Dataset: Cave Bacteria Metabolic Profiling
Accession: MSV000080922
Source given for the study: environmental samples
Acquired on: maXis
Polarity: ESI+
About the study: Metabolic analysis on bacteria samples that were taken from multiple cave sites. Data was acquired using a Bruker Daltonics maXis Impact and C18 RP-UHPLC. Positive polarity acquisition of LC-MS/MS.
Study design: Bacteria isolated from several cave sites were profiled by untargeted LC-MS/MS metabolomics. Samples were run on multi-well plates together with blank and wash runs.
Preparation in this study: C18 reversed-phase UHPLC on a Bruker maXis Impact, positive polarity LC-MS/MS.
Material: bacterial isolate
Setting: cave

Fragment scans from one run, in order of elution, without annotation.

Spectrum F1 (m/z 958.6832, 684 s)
{"peak_mz": [117.0902, 157.1066, 186.1231, 447.2932, 505.3341, 563.3736, 621.4092, 679.4678, 737.4935, 853.5881],
 "i": [69, 46, 48, 65, 100, 77, 85, 82, 98, 77]}

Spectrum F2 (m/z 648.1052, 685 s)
{"peak_mz": [331.2090, 380.2422, 389.2500, 409.2633, 447.2900, 496.3279, 505.3329, 621.4144, 645.4780, 648.1049],
 "i": [7, 10, 9, 6, 8, 8, 8, 6, 6, 100]}

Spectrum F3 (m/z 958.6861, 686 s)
{"peak_mz": [117.0927, 157.1067, 233.1749, 235.1580, 447.3013, 563.3714, 621.4215, 795.5403, 853.5881, 912.6446],
 "i": [72, 65, 62, 86, 67, 70, 100, 70, 77, 63]}

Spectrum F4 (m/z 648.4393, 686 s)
{"peak_mz": [117.0897, 371.2409, 389.2491, 409.2657, 409.7626, 447.2910, 505.3309, 563.3774, 621.4118, 648.4382],
 "i": [8, 5, 11, 7, 6, 9, 7, 5, 5, 100]}

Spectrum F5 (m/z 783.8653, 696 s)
{"peak_mz": [380.2309, 389.2469, 439.2894, 467.3098, 496.3260, 525.3437, 554.8700, 608.3792, 621.4132, 783.8766],
 "i": [31, 22, 45, 21, 39, 25, 24, 22, 21, 100]}

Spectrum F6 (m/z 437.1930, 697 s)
{"peak_mz": [149.0372, 158.9970, 195.0652, 243.0638, 301.2161, 308.0271, 311.1188, 349.1499, 420.2987, 437.1917],
 "i": [12, 12, 19, 11, 12, 12, 11, 12, 11, 100]}

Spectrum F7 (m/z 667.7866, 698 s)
{"peak_mz": [117.0884, 215.1443, 327.2274, 389.2449, 409.2614, 438.2885, 447.2881, 563.3699, 612.9133, 667.7889],
 "i": [10, 13, 10, 19, 11, 12, 10, 12, 11, 100]}

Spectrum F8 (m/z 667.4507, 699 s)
{"peak_mz": [117.0895, 157.1013, 343.2173, 380.2412, 409.2662, 438.7780, 447.2914, 496.3317, 622.4250, 667.4515],
 "i": [9, 8, 8, 8, 8, 13, 14, 8, 10, 100]}

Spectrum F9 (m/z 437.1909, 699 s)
{"peak_mz": [140.0786, 168.0064, 175.0111, 183.0101, 267.1064, 271.1782, 271.3255, 349.1366, 435.3195, 437.1915],
 "i": [10, 10, 11, 10, 17, 10, 10, 11, 15, 100]}

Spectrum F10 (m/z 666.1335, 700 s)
{"peak_mz": [117.0922, 313.1952, 351.2252, 400.2657, 438.2878, 438.7884, 447.2904, 496.3292, 505.3223, 621.4155],
 "i": [68, 75, 62, 55, 100, 55, 55, 64, 53, 72]}

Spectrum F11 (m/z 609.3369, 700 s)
{"peak_mz": [172.0080, 173.9268, 216.0724, 231.0615, 396.2829, 397.1817, 466.3627, 536.8956, 607.3734, 609.3362],
 "i": [9, 10, 11, 11, 10, 10, 11, 12, 10, 100]}

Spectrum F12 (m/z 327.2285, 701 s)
{"peak_mz": [192.8710, 215.8854, 217.8805, 220.8697, 230.8646, 233.8970, 238.8791, 243.8856, 325.2134, 327.2276],
 "i": [14, 12, 10, 8, 12, 14, 11, 8, 20, 100]}

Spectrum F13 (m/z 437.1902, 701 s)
{"peak_mz": [80.9494, 158.9937, 168.0373, 174.9865, 209.1198, 219.0777, 325.2043, 332.1756, 371.2248, 437.1903],
 "i": [11, 16, 17, 16, 14, 12, 12, 13, 13, 100]}

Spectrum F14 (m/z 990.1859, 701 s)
{"peak_mz": [97.0642, 302.2218, 389.2522, 621.4136, 679.4559, 737.4976, 738.5054, 796.5465, 969.3295, 990.1862],
 "i": [10, 9, 14, 10, 9, 12, 9, 9, 8, 100]}

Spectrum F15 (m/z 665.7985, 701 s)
{"peak_mz": [117.0911, 313.1969, 389.2437, 390.2538, 409.2598, 429.1655, 447.2902, 467.3083, 496.3254, 505.3332],
 "i": [42, 42, 46, 41, 50, 48, 58, 100, 55, 44]}

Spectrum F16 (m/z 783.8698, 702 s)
{"peak_mz": [273.1950, 380.2449, 409.2594, 438.2818, 467.8075, 496.3348, 524.3408, 563.3655, 612.4144, 783.8689],
 "i": [24, 60, 30, 33, 26, 30, 25, 25, 29, 100]}

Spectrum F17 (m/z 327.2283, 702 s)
{"peak_mz": [192.8712, 202.8666, 215.8881, 220.8683, 228.8923, 233.9026, 243.8856, 261.8962, 325.2109, 327.2291],
 "i": [8, 7, 15, 8, 7, 14, 13, 7, 22, 100]}

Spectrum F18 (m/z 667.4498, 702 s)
{"peak_mz": [117.0928, 157.1252, 175.1314, 409.2670, 409.7640, 447.2894, 448.2887, 621.4150, 622.4222, 667.4517],
 "i": [7, 6, 5, 10, 5, 11, 7, 11, 6, 100]}

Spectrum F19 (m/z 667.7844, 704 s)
{"peak_mz": [351.2188, 371.2367, 380.2439, 389.2479, 409.2625, 438.2841, 447.2881, 505.3344, 622.4244, 667.7855],
 "i": [7, 7, 9, 13, 12, 12, 9, 7, 7, 100]}

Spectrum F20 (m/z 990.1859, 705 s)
{"peak_mz": [99.0848, 157.1069, 215.1442, 447.2872, 563.3818, 621.4147, 679.4617, 737.4958, 988.6651, 990.1841],
 "i": [10, 8, 9, 6, 7, 8, 12, 10, 8, 100]}

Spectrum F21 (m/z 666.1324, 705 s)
{"peak_mz": [117.0906, 389.2472, 409.2664, 429.2810, 438.7824, 447.2859, 467.3054, 505.3326, 506.3315, 563.3789],
 "i": [50, 85, 77, 58, 62, 69, 69, 100, 50, 70]}

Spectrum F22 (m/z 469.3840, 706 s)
{"peak_mz": [140.9999, 142.9923, 157.0131, 167.0081, 174.9913, 180.9910, 184.0632, 187.0061, 259.1157, 469.3843],
 "i": [9, 7, 10, 10, 7, 8, 8, 7, 7, 100]}

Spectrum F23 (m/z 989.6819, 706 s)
{"peak_mz": [157.1263, 177.1211, 233.1766, 389.2463, 447.2947, 563.3771, 679.4588, 737.4986, 853.5818, 989.6790],
 "i": [6, 11, 6, 5, 6, 10, 8, 6, 10, 100]}

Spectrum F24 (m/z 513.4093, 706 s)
{"peak_mz": [94.0698, 126.9718, 228.2750, 256.2617, 257.2626, 283.2611, 315.1743, 318.0710, 343.2211, 513.4091],
 "i": [7, 7, 8, 26, 17, 10, 10, 7, 13, 100]}

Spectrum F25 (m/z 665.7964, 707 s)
{"peak_mz": [117.0916, 186.1238, 389.2520, 409.2635, 438.2880, 447.2900, 496.8257, 505.3300, 563.3721, 621.4172],
 "i": [71, 88, 100, 69, 86, 60, 67, 65, 82, 65]}

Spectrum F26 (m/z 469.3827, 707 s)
{"peak_mz": [102.0579, 126.9853, 166.0975, 170.9641, 175.0032, 339.1786, 344.2216, 379.2144, 467.2558, 469.3853],
 "i": [13, 14, 13, 15, 14, 16, 16, 13, 14, 100]}

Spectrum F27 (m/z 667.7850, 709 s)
{"peak_mz": [380.2456, 380.7445, 409.2654, 447.2922, 467.3032, 467.8205, 505.3333, 554.3671, 621.4167, 667.7849],
 "i": [6, 4, 5, 9, 4, 4, 6, 4, 4, 100]}

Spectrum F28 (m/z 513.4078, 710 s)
{"peak_mz": [111.0931, 158.9669, 256.2621, 258.9078, 283.2609, 311.2898, 327.2260, 344.2105, 379.2698, 513.4081],
 "i": [7, 9, 24, 7, 12, 10, 7, 7, 7, 100]}

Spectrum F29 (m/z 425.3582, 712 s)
{"peak_mz": [131.0023, 160.9908, 167.0321, 184.9835, 185.0099, 199.0029, 199.0247, 271.1291, 342.2054, 425.3592],
 "i": [10, 13, 9, 14, 12, 15, 12, 10, 10, 100]}

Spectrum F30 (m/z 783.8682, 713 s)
{"peak_mz": [157.1052, 215.1239, 274.1124, 303.2351, 351.2345, 389.2415, 404.4322, 466.3026, 651.5853, 783.8711],
 "i": [25, 22, 24, 23, 23, 29, 23, 22, 22, 100]}

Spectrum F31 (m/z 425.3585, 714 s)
{"peak_mz": [131.0070, 156.9778, 170.9936, 174.9903, 184.9825, 186.9790, 187.0049, 189.0004, 191.0052, 425.3557],
 "i": [17, 39, 29, 18, 23, 17, 17, 27, 24, 100]}

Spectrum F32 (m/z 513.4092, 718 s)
{"peak_mz": [179.0149, 256.2630, 257.2689, 273.2671, 283.2648, 326.1440, 337.2210, 449.1479, 491.5829, 513.4096],
 "i": [7, 18, 11, 8, 25, 10, 8, 8, 9, 100]}

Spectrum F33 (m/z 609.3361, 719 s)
{"peak_mz": [177.0549, 181.9550, 228.9991, 327.2249, 373.2295, 397.1656, 401.1368, 410.1725, 607.5377, 609.3366],
 "i": [11, 10, 13, 13, 16, 12, 12, 9, 10, 100]}

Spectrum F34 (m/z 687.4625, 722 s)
{"peak_mz": [105.0697, 380.2425, 409.2750, 437.7957, 448.2982, 496.3228, 504.3214, 684.3845, 685.4304, 687.4616],
 "i": [16, 20, 24, 17, 19, 21, 19, 16, 55, 100]}

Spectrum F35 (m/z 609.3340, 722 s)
{"peak_mz": [218.0430, 235.1430, 273.1027, 280.0844, 339.1801, 467.1781, 474.2160, 517.4265, 607.5619, 609.3349],
 "i": [8, 11, 9, 8, 11, 10, 9, 11, 9, 100]}

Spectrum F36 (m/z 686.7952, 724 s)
{"peak_mz": [122.9897, 175.1267, 206.1380, 342.2203, 373.2305, 380.7462, 496.3200, 525.8480, 621.4290, 686.7944],
 "i": [11, 13, 14, 14, 15, 17, 14, 16, 13, 100]}

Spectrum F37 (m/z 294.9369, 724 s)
{"peak_mz": [115.9640, 117.9591, 118.9649, 119.9553, 120.9547, 133.9763, 211.9479, 213.9396, 229.9567, 231.9516],
 "i": [100, 70, 25, 19, 10, 12, 20, 24, 12, 15]}

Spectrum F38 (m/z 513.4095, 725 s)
{"peak_mz": [88.0893, 127.1040, 255.0605, 256.2648, 283.2651, 284.2642, 285.2679, 328.2319, 329.2398, 513.4088],
 "i": [12, 9, 10, 47, 28, 10, 9, 12, 9, 100]}

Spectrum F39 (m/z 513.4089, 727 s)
{"peak_mz": [100.1133, 102.0920, 141.0777, 159.0320, 211.0932, 256.2616, 269.1132, 283.2587, 399.1208, 513.4108],
 "i": [9, 8, 8, 10, 10, 24, 8, 14, 10, 100]}

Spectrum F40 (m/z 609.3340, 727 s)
{"peak_mz": [131.0013, 157.0379, 293.1404, 295.1176, 373.2394, 419.2435, 429.1543, 600.1960, 607.4615, 609.3320],
 "i": [14, 10, 13, 10, 15, 12, 12, 11, 10, 100]}

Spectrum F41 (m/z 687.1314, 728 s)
{"peak_mz": [186.1231, 233.1811, 380.2468, 389.2444, 409.2695, 525.3487, 621.4194, 679.4541, 685.4297, 687.1305],
 "i": [9, 6, 12, 6, 9, 6, 9, 6, 21, 100]}

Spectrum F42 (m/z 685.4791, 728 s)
{"peak_mz": [117.0905, 371.2398, 380.2437, 409.2676, 438.2828, 447.2890, 467.3039, 496.3284, 524.3325, 621.4136],
 "i": [67, 56, 43, 51, 57, 60, 100, 47, 47, 93]}

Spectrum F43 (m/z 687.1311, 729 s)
{"peak_mz": [409.2653, 438.2859, 447.2910, 467.3037, 496.3269, 505.3354, 563.3704, 621.4132, 685.4348, 687.1313],
 "i": [6, 8, 6, 13, 11, 6, 7, 8, 14, 100]}

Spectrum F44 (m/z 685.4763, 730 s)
{"peak_mz": [233.1730, 389.2472, 409.2694, 409.7628, 438.2868, 447.2902, 525.3486, 603.4048, 679.4527, 680.4629],
 "i": [100, 94, 95, 65, 99, 94, 71, 86, 79, 69]}

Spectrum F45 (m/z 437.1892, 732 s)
{"peak_mz": [95.0865, 214.2526, 233.1112, 267.1067, 268.1160, 303.1277, 311.1497, 391.1981, 435.3194, 437.1908],
 "i": [14, 13, 11, 16, 19, 12, 12, 11, 14, 100]}

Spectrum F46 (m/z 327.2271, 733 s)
{"peak_mz": [115.9646, 117.9573, 158.9642, 202.8651, 215.8880, 220.8696, 233.9041, 325.1428, 325.2114, 327.2283],
 "i": [10, 11, 11, 11, 16, 15, 12, 12, 26, 100]}

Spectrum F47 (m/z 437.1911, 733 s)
{"peak_mz": [149.0224, 173.0092, 195.0663, 267.1153, 301.1441, 315.1597, 328.0993, 435.2167, 435.3177, 437.1915],
 "i": [12, 14, 12, 13, 12, 13, 13, 13, 16, 100]}

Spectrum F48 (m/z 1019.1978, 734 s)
{"peak_mz": [99.0797, 186.1244, 294.8750, 389.2427, 505.3273, 563.3757, 679.4512, 853.5812, 1011.4434, 1019.2019],
 "i": [9, 9, 8, 9, 18, 11, 13, 10, 9, 100]}

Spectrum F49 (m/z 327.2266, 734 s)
{"peak_mz": [115.9664, 202.8656, 215.8887, 230.8791, 233.8998, 235.8965, 238.8782, 253.9016, 325.2105, 327.2274],
 "i": [8, 13, 8, 8, 10, 15, 7, 8, 14, 100]}

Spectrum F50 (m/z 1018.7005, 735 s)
{"peak_mz": [117.0925, 157.1100, 157.1274, 447.2906, 473.1513, 621.4041, 679.4480, 693.0113, 737.4819, 1018.6982],
 "i": [11, 13, 16, 13, 12, 13, 13, 11, 14, 100]}

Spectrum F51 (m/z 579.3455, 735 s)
{"peak_mz": [187.0304, 243.1252, 270.1867, 277.9028, 371.2282, 373.2310, 396.1673, 402.1081, 496.2337, 579.3455],
 "i": [10, 10, 10, 11, 12, 13, 11, 10, 11, 100]}

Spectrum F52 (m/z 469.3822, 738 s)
{"peak_mz": [90.9136, 170.9994, 183.0180, 184.9782, 188.9996, 216.9669, 242.2798, 399.1599, 466.5328, 469.3825],
 "i": [7, 6, 8, 7, 6, 7, 6, 7, 12, 100]}

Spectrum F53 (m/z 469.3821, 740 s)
{"peak_mz": [116.9935, 189.0022, 227.0239, 253.1411, 301.2079, 302.2245, 339.1794, 341.1961, 448.3976, 469.3810],
 "i": [7, 9, 5, 6, 6, 6, 10, 8, 6, 100]}

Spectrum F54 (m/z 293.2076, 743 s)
{"peak_mz": [107.0840, 115.9626, 117.9600, 119.9571, 140.9924, 193.1552, 211.9456, 226.8561, 229.9592, 236.8618],
 "i": [14, 100, 83, 13, 15, 14, 21, 13, 17, 13]}

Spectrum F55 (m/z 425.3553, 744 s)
{"peak_mz": [116.9803, 118.9811, 140.9848, 170.9949, 174.9875, 181.0505, 189.0072, 245.0743, 341.1899, 425.3568],
 "i": [12, 14, 12, 15, 23, 11, 15, 13, 11, 100]}

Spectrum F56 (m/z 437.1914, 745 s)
{"peak_mz": [98.9748, 140.0658, 214.2552, 242.2812, 294.2335, 303.1142, 325.2103, 371.2435, 435.3159, 437.1908],
 "i": [13, 20, 16, 15, 13, 12, 27, 17, 18, 100]}

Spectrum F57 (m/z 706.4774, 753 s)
{"peak_mz": [115.0749, 185.1132, 244.1612, 327.3107, 409.2644, 447.2852, 496.3190, 554.3685, 621.4113, 706.4775],
 "i": [11, 10, 17, 12, 12, 11, 15, 23, 12, 100]}

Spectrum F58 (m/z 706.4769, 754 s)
{"peak_mz": [351.2179, 389.2510, 409.2612, 447.2898, 496.3183, 496.8145, 687.1225, 700.8920, 704.1795, 706.4750],
 "i": [10, 11, 11, 9, 10, 9, 11, 8, 9, 100]}

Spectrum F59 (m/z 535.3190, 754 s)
{"peak_mz": [158.9672, 261.1088, 299.1908, 309.2866, 311.0509, 340.0400, 392.2024, 533.2244, 533.3593, 535.3229],
 "i": [15, 14, 12, 14, 12, 14, 14, 21, 15, 100]}

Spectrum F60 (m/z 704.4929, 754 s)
{"peak_mz": [117.0944, 157.1072, 312.6832, 327.2328, 331.2023, 380.2393, 437.1863, 467.3014, 621.4233, 632.6646],
 "i": [63, 38, 38, 63, 43, 100, 51, 40, 48, 39]}
